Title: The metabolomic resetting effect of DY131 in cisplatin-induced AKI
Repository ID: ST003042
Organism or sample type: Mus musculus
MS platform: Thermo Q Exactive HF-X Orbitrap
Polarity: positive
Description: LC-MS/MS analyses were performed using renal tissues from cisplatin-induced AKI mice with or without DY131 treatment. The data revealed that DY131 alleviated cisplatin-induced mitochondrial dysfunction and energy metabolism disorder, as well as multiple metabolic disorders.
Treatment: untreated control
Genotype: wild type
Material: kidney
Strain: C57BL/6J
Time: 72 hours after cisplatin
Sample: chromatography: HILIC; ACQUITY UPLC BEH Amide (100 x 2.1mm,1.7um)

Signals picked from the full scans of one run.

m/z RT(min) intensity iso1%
601.3 4.55 3.5e5 31
623.3 4.55 8.0e4 -
209.1 4.55 2.6e4 -
237.1 4.57 7.1e4 -
183.1 4.57 4.7e4 -
496.3 4.58 6.2e4 -
201.0 4.58 5.7e4 -
204.1 4.58 4.8e4 -
331.1 4.58 2.2e4 -
393.2 4.58 1.7e4 -
203.1 4.58 1.7e4 -
310.2 4.60 1.6e5 -
302.2 4.60 1.4e5 -
238.1 4.60 7.5e4 -
300.2 4.60 3.3e4 -
244.1 4.61 3.0e5 -
206.1 4.61 2.4e5 -
313.3 4.61 9.7e4 -
339.0 4.61 3.8e4 -
185.1 4.61 1.9e4 -
224.1 4.63 2.2e5 -
195.0 4.63 4.3e4 -
326.2 4.63 3.7e4 -
386.1 4.63 2.1e4 -
282.1 4.63 2.0e4 -
156.1 4.64 3.1e5 -
191.1 4.64 1.5e5 -
239.1 4.64 2.0e4 -
77.0 4.66 5.2e4 -
264.1 4.66 4.8e4 -
293.1 4.66 3.5e4 -
210.1 4.66 3.3e4 -
372.1 4.66 1.7e4 -
256.1 4.68 2.0e5 21
199.0 4.68 1.4e5 -
219.1 4.68 4.1e4 -
96.0 4.71 1.5e5 -
182.0 4.72 1.9e5 -
283.1 4.72 4.5e4 -
109.1 4.72 3.7e4 -
74.1 4.74 2.2e5 -
171.1 4.74 1.9e5 -
131.0 4.74 1.2e5 -
251.1 4.74 1.1e5 -
149.1 4.74 1.0e5 -
107.0 4.74 9.8e4 -
501.0 4.74 9.7e4 -
388.0 4.74 9.2e4 -
91.1 4.74 8.2e4 -
192.1 4.74 7.6e4 -
215.0 4.74 4.2e4 -
328.2 4.74 2.8e4 -
298.1 4.75 3.2e5 -
259.1 4.75 1.2e5 -
226.2 4.75 1.1e5 -
288.2 4.75 1.0e5 -
320.2 4.75 9.7e4 -
200.1 4.75 9.5e4 -
275.0 4.75 9.1e4 -
227.1 4.75 8.2e4 -
316.0 4.75 7.5e4 -
98.1 4.75 7.1e4 -
193.0 4.77 3.0e5 -
199.1 4.77 3.0e5 -
213.1 4.77 2.2e5 -
186.1 4.77 2.1e5 -
589.2 4.77 2.0e5 -
85.1 4.77 1.3e5 -
341.1 4.77 5.0e4 -
297.1 4.77 3.4e4 -
252.2 4.79 1.0e5 -
173.1 4.80 2.8e5 -
88.0 4.85 1.9e5 -
176.1 4.94 2.3e5 -
306.1 4.95 1.5e5 -
157.1 4.97 5.6e4 -
196.0 4.98 7.6e4 -
173.1 5.00 2.2e5 -
189.1 5.00 1.9e5 -
271.1 5.00 1.2e5 -
255.1 5.00 8.8e4 -
342.2 5.00 8.3e4 -
293.1 5.00 6.7e4 -
227.1 5.00 5.8e4 -
253.2 5.00 4.2e4 -
149.1 5.00 4.2e4 -
268.1 5.01 1.9e5 -
298.1 5.01 6.5e4 -
99.1 5.03 3.5e5 -
183.1 5.03 2.1e5 -
177.1 5.03 1.0e5 -
124.1 5.03 7.5e4 -
194.1 5.03 5.3e4 -
184.0 5.03 5.1e4 -
80.0 5.03 4.9e4 -
256.1 5.04 6.4e4 -
146.1 5.04 5.0e4 -
239.1 5.06 4.5e4 -
185.0 5.08 1.2e5 -
200.1 5.08 6.6e4 -
341.2 5.08 5.0e4 -
288.2 5.08 4.6e4 -
172.1 5.08 3.1e4 -
380.0 5.08 2.7e4 -
339.0 5.09 1.1e5 -
210.1 5.09 1.1e5 -
323.0 5.09 8.5e4 -
226.0 5.09 4.7e4 -
217.1 5.09 3.8e4 -
82.0 5.09 3.6e4 -
73.6 5.09 1.5e4 -
100.1 5.11 2.5e5 -
231.1 5.11 1.5e5 -
212.1 5.11 8.7e4 -
180.0 5.11 5.5e4 -
298.0 5.11 5.3e4 -
81.1 5.11 1.7e4 -
122.1 5.12 2.1e5 -
160.0 5.12 9.2e4 -
175.0 5.12 7.4e4 -
297.0 5.12 3.4e4 -
251.0 5.12 2.2e4 -
96.0 5.14 2.1e5 -
256.3 5.14 6.8e4 -
115.1 5.14 5.1e4 -
285.1 5.14 2.5e4 -
125.1 5.15 9.4e4 -
135.1 5.15 6.2e4 -
213.1 5.15 4.2e4 -
290.1 5.15 3.4e4 -
178.1 5.15 3.0e4 -
158.1 5.15 3.0e4 -
216.1 5.17 1.4e5 -
236.1 5.17 4.4e4 -
158.0 5.17 4.3e4 -
142.1 5.17 3.9e4 -
310.1 5.17 2.3e4 -
101.1 5.18 1.4e5 -
281.1 5.18 1.0e5 -
194.2 5.18 4.2e4 -
325.1 5.18 3.9e4 -
240.1 5.18 3.2e4 -
110.1 5.20 3.7e4 -
244.1 5.22 3.2e5 -
279.0 5.22 2.0e5 -
320.1 5.22 1.7e5 -
304.1 5.22 1.5e5 -
153.1 5.22 1.4e5 -
159.0 5.22 1.3e5 -
241.1 5.22 1.3e5 -
263.1 5.22 1.2e5 -
286.1 5.22 8.4e4 -
237.2 5.22 7.8e4 -
359.1 5.22 6.9e4 -
407.1 5.22 4.3e4 -
215.1 5.23 9.0e4 -
274.1 5.23 8.4e4 -
207.1 5.23 6.5e4 -
171.1 5.25 1.8e5 -
149.0 5.28 1.7e5 -
270.0 5.29 3.1e5 -
1018.1 5.29 2.9e5 -
1020.1 5.29 1.4e5 -
312.0 5.29 1.3e5 -
287.0 5.29 8.8e4 -
288.3 5.29 8.4e4 -
230.0 5.31 1.3e5 -
200.1 5.31 1.2e5 -
94.1 5.31 1.1e5 -
225.1 5.32 1.5e5 -
361.1 5.32 1.3e5 -
316.0 5.32 1.1e5 -
428.2 5.34 2.2e5 -
214.1 5.34 2.1e5 -
182.0 5.34 1.6e5 -
773.1 5.34 1.3e5 -
88.1 5.34 9.5e4 -
196.0 5.34 9.4e4 -
387.0 5.35 3.1e5 -
395.5 5.35 1.9e5 -
193.0 5.35 1.2e5 -
247.1 5.35 1.2e5 -
398.0 5.35 1.1e5 -
274.1 5.35 8.6e4 -
523.0 5.35 6.7e4 -
304.1 5.35 6.6e4 -
539.0 5.35 5.1e4 -
281.2 5.35 2.9e4 -
332.5 5.37 9.0e4 -
170.1 5.37 8.1e4 -
314.0 5.37 7.4e4 -
180.1 5.37 4.3e4 -
330.0 5.38 2.5e5 -
209.1 5.38 1.4e5 -
161.1 5.38 1.2e5 -
259.2 5.38 9.9e4 -
282.1 5.38 6.3e4 -
112.1 5.40 3.4e5 -
72.1 5.40 3.2e5 -
344.0 5.40 3.1e5 -
122.1 5.40 3.0e5 -
159.1 5.40 1.7e5 -
469.0 5.40 1.5e5 -
318.2 5.40 1.5e5 -
242.1 5.40 1.4e5 -
268.1 5.40 1.3e5 -
151.1 5.40 1.0e5 -
328.1 5.40 9.6e4 -
243.1 5.40 9.0e4 -
228.1 5.40 7.4e4 -
109.1 5.40 4.8e4 -
164.0 5.40 4.5e4 -
289.0 5.40 3.3e4 -
213.1 5.41 2.5e5 -
383.1 5.41 1.9e5 -
279.0 5.41 1.7e5 -
320.1 5.41 1.6e5 -
309.1 5.41 1.2e5 -
284.1 5.41 7.5e4 -
255.0 5.41 5.1e4 -
256.3 5.41 4.7e4 -
166.1 5.43 2.4e5 -
91.1 5.43 2.3e5 -
261.1 5.43 1.7e5 -
391.1 5.43 1.3e5 -
293.2 5.43 1.2e5 -
220.1 5.43 1.1e5 -
344.2 5.43 9.6e4 -
359.1 5.43 6.8e4 -
407.1 5.43 6.3e4 -
298.1 5.43 5.7e4 -
144.1 5.44 3.4e5 -
147.0 5.44 2.5e5 -
205.0 5.44 1.0e5 -
158.0 5.44 3.6e4 -
199.0 5.48 1.3e5 -
201.1 5.48 5.4e4 -
128.1 5.49 2.4e5 -
83.1 5.49 1.5e5 -
98.1 5.49 1.2e5 -
299.1 5.49 1.1e5 -
186.1 5.49 1.1e5 -
361.1 5.49 1.1e5 -
170.1 5.49 8.9e4 -
75.1 5.49 7.9e4 -
430.2 5.49 7.6e4 -
194.2 5.49 4.3e4 -
225.2 5.49 3.6e4 -
96.0 5.51 2.8e5 -
315.0 5.51 2.0e5 -
155.1 5.51 1.6e5 -
195.1 5.51 1.1e5 -
125.1 5.51 8.6e4 -
174.1 5.51 7.2e4 -
146.1 5.51 5.6e4 -
94.1 5.51 5.5e4 -
237.2 5.51 3.7e4 -
157.1 5.52 1.6e5 -
234.0 5.52 1.3e5 -
339.0 5.52 9.1e4 -
194.0 5.55 2.9e5 -
140.1 5.55 1.3e5 -
218.9 5.57 2.6e5 -
290.0 5.57 1.8e5 -
222.8 5.57 1.0e5 -
392.9 5.58 2.9e5 -
378.8 5.58 1.7e5 -
278.9 5.58 1.4e5 -
380.8 5.58 1.4e5 -
722.7 5.60 7.7e4 -
904.6 5.60 6.3e4 -
1020.7 5.61 3.3e5 -
728.8 5.61 3.2e5 -
294.9 5.61 3.1e5 -
136.5 5.61 2.3e5 -
826.8 5.61 2.3e5 -
768.7 5.61 2.0e5 -
184.9 5.61 1.9e5 -
586.8 5.61 1.9e5 -
280.9 5.61 1.9e5 -
924.8 5.61 1.9e5 -
318.9 5.61 1.8e5 -
670.8 5.61 1.8e5 -
814.7 5.61 1.7e5 -
912.7 5.61 1.6e5 -
488.8 5.61 1.5e5 -
282.9 5.61 1.1e5 -
902.6 5.61 8.8e4 -
570.8 5.63 3.0e5 -
866.7 5.63 1.9e5 -
112.9 5.64 2.1e5 -
804.7 5.64 1.5e5 -
608.7 5.64 1.1e5 -
220.9 5.64 1.1e5 -
414.8 5.64 1.1e5 -
82.0 5.64 8.3e4 -
330.8 5.66 2.7e5 -
274.9 5.66 2.5e5 -
412.8 5.66 1.3e5 -
190.0 5.66 5.6e4 -
286.1 5.67 2.2e5 -
314.8 5.67 1.9e5 -
140.0 5.67 1.1e5 -
284.1 5.67 1.0e5 -
370.8 5.67 9.0e4 -
160.9 5.69 2.4e5 -
209.0 5.69 1.8e5 -
167.1 5.69 1.5e5 -
246.1 5.69 1.2e5 -
232.8 5.69 7.8e4 -
276.8 5.69 6.6e4 -
298.8 5.69 3.0e4 -
296.9 5.69 2.5e4 -
133.1 5.71 1.8e5 -
115.1 5.71 1.1e5 -
145.1 5.71 6.1e4 -
191.1 5.72 1.5e5 -
211.1 5.72 1.4e5 -
215.1 5.72 1.2e5 -
285.2 5.72 7.8e4 -
201.0 5.72 2.4e4 -
265.1 5.72 1.4e4 -
255.1 5.72 1.2e4 -
206.1 5.74 9.4e4 -
279.1 5.74 9.0e4 -
244.2 5.74 4.8e4 -
78.9 5.74 2.1e4 -
175.0 5.74 1.8e4 -
204.1 5.75 3.4e5 -
199.0 5.75 5.4e4 -
176.1 5.75 4.0e4 -
289.2 5.77 1.1e5 -
74.1 5.77 2.0e4 -
304.1 5.77 9.7e3 -
72.1 5.78 1.0e4 -
229.2 5.80 2.2e5 -
131.1 5.80 1.5e5 -
76.1 5.80 5.1e4 -
247.1 5.80 4.1e4 -
186.1 5.80 3.0e4 -
308.2 5.80 1.3e4 -
197.1 5.82 3.0e5 -
217.1 5.82 1.6e5 -
225.2 5.82 7.6e4 -
207.1 5.82 5.3e4 -
243.1 5.82 4.8e4 -
261.1 5.82 3.4e4 30
253.2 5.82 2.8e4 -
165.1 5.83 3.2e5 -
268.0 5.83 3.2e5 12
177.1 5.83 1.0e5 -
200.1 5.83 3.8e4 -
266.1 5.83 1.0e4 -
166.1 5.85 1.4e5 -
196.1 5.85 4.9e4 -
252.1 5.85 2.4e4 -
282.1 5.85 2.3e4 -
159.2 5.86 1.1e5 -
495.1 5.86 1.3e4 -
169.3 5.88 2.0e5 -
257.1 5.88 7.7e4 -
274.2 5.88 3.1e4 -
228.1 5.89 3.2e5 -
146.1 5.89 2.3e5 -
267.1 5.89 1.3e5 -
105.1 5.89 1.3e5 -
113.1 5.89 1.0e5 -
457.2 5.89 4.4e4 -
334.1 5.89 3.3e4 -
180.1 5.89 2.2e4 -
117.1 5.91 2.9e5 -
200.1 5.91 2.3e5 -
208.2 5.91 1.9e5 -
100.1 5.91 1.6e5 -
234.1 5.91 8.0e4 -
129.1 5.91 6.6e4 -
89.1 5.93 5.9e4 -
370.2 5.93 1.8e4 -
327.2 5.93 1.7e4 -
97.1 5.94 2.5e5 -
121.1 5.94 1.4e5 -
207.1 5.94 1.4e5 -
124.1 5.94 8.0e4 -
256.1 5.94 8.0e4 -
168.1 5.94 5.9e4 -
213.1 5.94 5.1e4 -
536.2 5.94 1.8e4 -
354.2 5.94 1.4e4 -
164.1 5.96 7.5e4 -
237.2 5.96 5.3e4 -
209.2 5.96 3.2e4 -
212.2 5.96 2.6e4 -
75.0 5.96 1.7e4 -
292.2 5.97 4.1e4 -
179.1 5.97 1.9e4 -
88.1 5.99 6.0e4 -
343.2 5.99 2.5e4 -
87.1 6.01 2.4e5 -
242.1 6.01 2.1e5 -
101.1 6.01 1.6e5 -
